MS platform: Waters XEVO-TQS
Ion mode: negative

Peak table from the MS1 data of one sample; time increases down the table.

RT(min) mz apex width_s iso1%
2.99 325.089 1.2e6 42 -
2.99 325.281 1.2e6 29 -
2.99 253.005 1.2e6 24 -
3.03 92.823 1.7e6 21 -
3.03 231.687 1.2e6 18 -
3.07 125.668 1.8e6 24 -
3.07 241.034 1.6e6 79 -
3.07 241.098 1.3e6 47 -
3.07 168.627 1.1e6 18 -
3.07 253.326 1.1e6 18 -
3.12 170.804 1.8e6 55 -
3.12 479.619 1.5e6 55 -
3.12 170.996 1.3e6 40 -
3.12 170.676 1.3e6 29 -
3.12 264.849 9.6e5 18 -
3.12 171.124 9.2e5 29 -
3.16 168.755 1.8e6 58 -
3.16 136.936 1.7e6 29 -
3.16 179.575 1.6e6 79 -
3.21 123.811 2.1e6 34 -
3.21 160.624 2.1e6 42 -
3.21 287.511 1.8e6 32 -
3.21 160.880 1.5e6 40 -
3.21 123.555 1.5e6 18 -
3.21 62.347 1.1e6 21 -
3.21 134.695 1.1e6 13 -
3.21 118.881 1.1e6 45 -
3.25 170.868 1.3e6 18 -
3.29 173.044 1.9e6 79 -
3.29 499.143 1.8e6 55 -
3.29 287.575 1.7e6 16 -
3.29 137.128 1.4e6 18 -
3.29 268.754 9.8e5 18 -
3.34 134.887 1.7e6 100 -
3.34 168.819 1.4e6 18 -
3.34 125.476 1.1e6 32 -
3.34 136.616 1.1e6 45 -
3.34 203.006 1.1e6 21 -
3.34 93.016 9.8e5 37 -
3.38 201.406 1.6e6 29 -
